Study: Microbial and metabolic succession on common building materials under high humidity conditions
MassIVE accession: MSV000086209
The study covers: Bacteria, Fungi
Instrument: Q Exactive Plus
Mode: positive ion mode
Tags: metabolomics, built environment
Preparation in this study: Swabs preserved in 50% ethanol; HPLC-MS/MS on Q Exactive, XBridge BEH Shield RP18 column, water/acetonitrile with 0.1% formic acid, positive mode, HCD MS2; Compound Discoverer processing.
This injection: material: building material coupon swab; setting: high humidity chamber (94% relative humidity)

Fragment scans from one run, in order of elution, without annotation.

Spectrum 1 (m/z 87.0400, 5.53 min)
> 33 %: [56.9655	59.0498	70.0657]
8–33 %: [69.0339]

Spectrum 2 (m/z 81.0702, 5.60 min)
> 33 %: [79.0546	81.0703]
≤ 8 %: [53.0395	67.0216]

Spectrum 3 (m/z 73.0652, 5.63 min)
> 33 %: [55.0548	73.0651]
8–33 %: [56.0501	58.7532	63.5372	66.3705	68.2625]

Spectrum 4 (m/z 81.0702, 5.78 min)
> 33 %: [79.0547	81.0703]
≤ 8 %: [53.0390	57.9194]

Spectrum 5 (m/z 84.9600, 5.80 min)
> 33 %: [56.9655	67.0171	84.9601]
8–33 %: [66.0426	67.0549]

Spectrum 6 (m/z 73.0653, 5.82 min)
> 33 %: [55.0549	73.0653]
8–33 %: [53.7245	60.3668]
≤ 8 %: [52.7500]

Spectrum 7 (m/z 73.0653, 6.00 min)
> 33 %: [55.0548	73.0652]
≤ 8 %: [56.0501	56.9654	64.2383]

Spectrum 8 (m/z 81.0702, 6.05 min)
> 33 %: [79.0547	81.0702]
≤ 8 %: [54.9232]

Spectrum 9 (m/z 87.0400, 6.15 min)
> 33 %: [56.9655	59.0497	69.0339	70.0656]

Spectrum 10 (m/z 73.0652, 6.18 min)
> 33 %: [55.0548	73.0653]
8–33 %: [56.0500	57.0704]
≤ 8 %: [56.8135	60.2430]

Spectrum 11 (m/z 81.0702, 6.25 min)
> 33 %: [79.0546	81.0702]
≤ 8 %: [56.9653]

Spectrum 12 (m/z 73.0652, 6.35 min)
> 33 %: [55.0548	73.0653]
8–33 %: [56.0502	60.2613]
≤ 8 %: [52.2621	53.4198]

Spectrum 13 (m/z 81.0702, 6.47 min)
> 33 %: [79.0547	81.0703]

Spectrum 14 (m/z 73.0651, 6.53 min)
> 33 %: [55.0548	73.0653]
8–33 %: [56.0502]
≤ 8 %: [51.0040	51.4894	54.2332	56.9656	65.4549]

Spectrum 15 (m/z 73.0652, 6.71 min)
> 33 %: [55.0548	73.0652]
8–33 %: [51.4318	54.7601	56.0501	57.4443]

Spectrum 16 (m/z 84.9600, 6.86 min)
> 33 %: [56.9654	67.0171]
8–33 %: [66.0426	84.9600]
≤ 8 %: [67.0546]

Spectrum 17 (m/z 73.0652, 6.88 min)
> 33 %: [55.0548	73.0653]
8–33 %: [56.0502	60.2606]
≤ 8 %: [50.2426	50.8419	51.4918	51.8947	55.8967	56.9655	57.0342	64.0814	70.8585]

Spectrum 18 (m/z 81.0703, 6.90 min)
> 33 %: [79.0546	81.0702]

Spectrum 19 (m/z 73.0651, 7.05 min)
> 33 %: [55.0548	73.0654]
8–33 %: [56.0502]
≤ 8 %: [50.6360	51.4948]

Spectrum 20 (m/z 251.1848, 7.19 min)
> 33 %: [149.0230]
8–33 %: [59.0498	98.9843	120.0570]
≤ 8 %: [86.0967	95.0856	101.0602	112.0602	137.0964	138.9656	150.0267	161.0960	162.0994	177.0549	201.1922	205.0157	214.9172	229.0358]

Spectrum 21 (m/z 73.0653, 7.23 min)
> 33 %: [55.0549	73.0653]
8–33 %: [56.0502]
≤ 8 %: [50.6357	51.2896	69.7752]

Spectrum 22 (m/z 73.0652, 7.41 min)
> 33 %: [73.0651]
8–33 %: [55.0549	56.0501	56.2108	69.2331]

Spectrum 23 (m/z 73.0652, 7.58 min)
> 33 %: [73.0653]
8–33 %: [50.6375	54.5614	55.0546	60.2616]

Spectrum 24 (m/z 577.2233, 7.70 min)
> 33 %: [577.2219]
8–33 %: [70.0656	86.0969	89.0601	445.1819]
≤ 8 %: [72.0813	97.0183	120.0807	121.0649	123.0450	129.1016	148.1524	167.0702	181.0480	201.9157	235.0695	311.2834	350.9937	405.9024	455.7267	472.9224	492.0959]

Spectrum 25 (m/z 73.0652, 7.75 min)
> 33 %: [73.0652]
8–33 %: [55.0549	56.0501]
≤ 8 %: [51.7063	54.6325	65.4768	71.0352]

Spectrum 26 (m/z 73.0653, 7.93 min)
> 33 %: [73.0653]
8–33 %: [55.0549	56.0503	57.7418	65.8351	66.3323]
≤ 8 %: [57.7827	65.3098]

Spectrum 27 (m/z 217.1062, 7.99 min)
> 33 %: [69.0704	111.0440	111.1168	155.0697	173.0803	217.1049]
8–33 %: [83.0495	89.0599	101.0600	117.0548	129.0700]
≤ 8 %: [55.0548	57.0341	57.0705	83.0858	93.0701	95.0857	109.1015	119.0860	129.0545	137.0965	162.0308]

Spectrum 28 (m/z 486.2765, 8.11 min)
> 33 %: [127.0322	186.1054	245.1163	301.1784]
8–33 %: [185.0974	302.1828	427.2019	486.2776]
≤ 8 %: [113.0598	128.0356	184.0899	187.1097	207.0283	246.1212]

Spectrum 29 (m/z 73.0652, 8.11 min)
> 33 %: [73.0652]
8–33 %: [50.5348	50.8927	56.0499	60.2589	60.2618]

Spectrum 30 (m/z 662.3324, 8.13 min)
> 33 %: [121.0647	341.1840]
8–33 %: [181.0487	203.1169	324.1815]
≤ 8 %: [90.0198	115.8546	122.0675	135.0800	147.0807	167.0703	176.1068	220.1204	323.1773	342.1886]

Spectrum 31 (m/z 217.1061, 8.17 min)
> 33 %: [69.0705	111.0441	111.1168	155.0698	173.0805	217.1049]
8–33 %: [83.0496	89.0600	101.0598	129.0697	186.0616	199.0960]
≤ 8 %: [55.0549	67.0548	71.0861	83.0857	93.0703	95.0855	109.1016	129.0547	157.1007	199.1124]

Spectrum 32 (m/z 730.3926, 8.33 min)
> 33 %: [121.0646	341.1840]
8–33 %: [203.1172	324.1812]
≤ 8 %: [122.0676	135.0804	176.1060	202.1097	204.1228	219.1120	220.1199	323.1747	342.1884]

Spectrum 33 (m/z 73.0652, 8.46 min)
> 33 %: [73.0653]
8–33 %: [55.0549	56.0501]
≤ 8 %: [58.6312]

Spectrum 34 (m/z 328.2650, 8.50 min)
> 33 %: [75.0265	98.9843]
8–33 %: [93.0369	117.0731	121.0646	130.0649	131.0684	286.2193	304.2276]
≤ 8 %: [76.0262	93.0703	95.0856	99.0442	107.0856	122.0681	127.1124	198.1274	199.1306]

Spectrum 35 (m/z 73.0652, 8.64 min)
> 33 %: [73.0652]
8–33 %: [56.0500	67.7983	70.7680]

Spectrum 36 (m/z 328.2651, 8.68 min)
> 33 %: [75.0266	98.9845]
8–33 %: [93.0369	117.0730	286.2202	304.2290]

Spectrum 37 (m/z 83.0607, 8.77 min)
> 33 %: [55.0548	83.0609]
8–33 %: [60.9354	66.0697]

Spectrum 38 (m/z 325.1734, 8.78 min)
> 33 %: [256.1075]
8–33 %: [69.0704	185.0705	255.0979	257.1107	268.1075	269.1111]
≤ 8 %: [86.0966	130.0647	157.0757	169.0760	183.0906	185.1070	186.0733	196.1119	197.1169	228.1076	239.0808	240.1121]

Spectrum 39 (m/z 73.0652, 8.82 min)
> 33 %: [73.0654]
8–33 %: [55.0551	56.0499	58.7346]

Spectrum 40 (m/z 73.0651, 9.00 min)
> 33 %: [73.0654]
8–33 %: [56.0500	60.2614	63.4624	63.5593	66.9949	67.1058]

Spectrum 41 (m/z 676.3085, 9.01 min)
> 33 %: [121.0646]
8–33 %: [147.0802	199.0863	227.1280	337.1528	355.1627]
≤ 8 %: [75.0265	91.0544	122.0681	135.0805	160.0758	245.1378	266.0921	294.1490	321.1579	353.1852	450.1559]

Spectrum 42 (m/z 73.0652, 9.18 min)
> 33 %: [73.0653]
8–33 %: [56.0502	57.6871	62.6919]
≤ 8 %: [55.7233]

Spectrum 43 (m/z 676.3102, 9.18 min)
> 33 %: [121.0647]
8–33 %: [199.0860	337.1530	355.1634]
≤ 8 %: [122.0677	147.0801	160.0753	186.0909	215.1179	294.1478	321.1599	335.1742	338.1579	353.1843	356.1660	450.1576]

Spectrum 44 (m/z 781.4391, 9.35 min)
> 33 %: [254.0914	266.0914	322.1532	334.1530]
8–33 %: [69.0704	253.0838	255.0956	256.1072	268.1068	321.1455	323.1578	324.1690	336.1689]
≤ 8 %: [121.0648	226.0965	267.0950	306.1220	306.1588	320.1373	335.1563	390.2167]

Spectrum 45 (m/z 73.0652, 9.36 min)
> 33 %: [73.0654]
8–33 %: [53.4190	55.0551	56.0501	65.3263]

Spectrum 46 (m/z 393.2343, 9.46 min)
> 33 %: [256.1072	268.1073	324.1680]
8–33 %: [69.0693	255.0993	257.1105	269.1105	323.1612	325.1724	336.1687	337.1723]
≤ 8 %: [70.0726	185.0704	198.1274	224.1299	237.1378	265.1339	267.0963	293.1275	308.1389	322.1523	376.2585]

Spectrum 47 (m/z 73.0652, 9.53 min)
> 33 %: [73.0653]
8–33 %: [53.0393	56.0501]

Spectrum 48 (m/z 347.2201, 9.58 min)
> 33 %: [75.0265	245.1164]
8–33 %: [83.0859	93.0368	117.0729	175.0385	177.0542	179.0333	189.0541	201.0905	217.1219	227.1059	246.1198	286.2186	287.2214	292.1896	304.2291	305.2319]
≤ 8 %: [161.0589	175.0748	199.1110	301.1783]

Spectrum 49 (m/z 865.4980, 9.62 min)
> 33 %: [336.1686	340.1635	352.1635	404.2324]
8–33 %: [268.1072	321.1454	322.1532	334.1526	337.1720	339.1555	348.1686	390.2164	407.2193	420.2270]
≤ 8 %: [69.0704	282.1227	320.1370	335.1593	377.1841	402.2164	405.2380	408.2267]

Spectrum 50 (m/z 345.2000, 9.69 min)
> 33 %: [75.0265	201.0540	243.1008	286.2186	304.2290]
8–33 %: [93.0368	117.0729	215.1060	233.1165	244.1044	261.1111	289.1425]
≤ 8 %: [69.0705	173.0590	189.0538	197.0959	205.0488	217.0854	225.0901	230.2107	245.1165	299.1620]

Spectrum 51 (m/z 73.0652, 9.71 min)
> 33 %: [73.0652]
8–33 %: [52.3496	53.6052	56.0501	57.8373	60.3392	64.1857	66.4970	68.6417]

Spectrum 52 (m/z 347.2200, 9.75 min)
> 33 %: [75.0266	245.1166	286.2189	304.2292]
8–33 %: [83.0859	93.0369	117.0730	175.0387	175.0747	177.0542	179.0334	189.0542	201.0905	227.1061	246.1196	287.2213	305.2314]
≤ 8 %: [76.0261	161.0592	217.1218	263.1274	301.1789]

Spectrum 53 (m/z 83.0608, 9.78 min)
> 33 %: [55.0548	83.0608]
8–33 %: [56.0501	74.0969]

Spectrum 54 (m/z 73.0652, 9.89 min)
> 33 %: [73.0652]
8–33 %: [52.6598	56.0500	60.2610	68.7255	71.5211]

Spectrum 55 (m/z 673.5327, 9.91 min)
> 33 %: [75.0266	117.0731]
8–33 %: [93.0369	286.2186	304.2293]
≤ 8 %: [70.9525	72.9147	72.9186	124.8484	160.1739	191.9838	235.7570	279.3051	328.2643	455.7371	561.3820	648.8762]

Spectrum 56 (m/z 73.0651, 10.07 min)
> 33 %: [73.0653]
8–33 %: [64.0433	68.7655]

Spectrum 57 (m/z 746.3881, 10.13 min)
> 33 %: [121.0646]
8–33 %: [160.0751	323.1738	357.1790]
≤ 8 %: [122.0678	135.0801	147.0797	150.0909	162.0907	174.0906	176.1065	188.1063	190.1219	201.1015	203.1172	219.1117	294.1477	321.1576	324.1806	337.1889	341.1840]

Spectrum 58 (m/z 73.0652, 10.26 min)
> 33 %: [73.0653]
8–33 %: [52.6217	55.3128	56.0501	60.2621	60.9492]

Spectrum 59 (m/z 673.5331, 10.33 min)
> 33 %: [75.0265	117.0728]
8–33 %: [93.0368	286.2186	304.2294	328.2657]

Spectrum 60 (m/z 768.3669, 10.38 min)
> 33 %: [241.0940	379.1614]
8–33 %: [334.1396]
≤ 8 %: [54.0782	68.9447	74.8823	77.0671	102.9324	148.8128	342.4247	380.1672	475.8940	708.6208]

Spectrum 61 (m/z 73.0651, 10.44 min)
> 33 %: [73.0652]
8–33 %: [52.7626	55.3011	63.3757]

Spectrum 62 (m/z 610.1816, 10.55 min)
> 33 %: [73.0473	91.0578	221.0836	239.0943	268.9781	285.0085	299.0614	355.0684]
8–33 %: [149.0446	167.0551	281.0510	344.9757	356.0699	418.9950]
≤ 8 %: [149.0550	158.9807	210.9678	225.0435	243.7517]

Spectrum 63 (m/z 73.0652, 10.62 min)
> 33 %: [73.0653]
8–33 %: [53.4535	56.3201	65.0040]
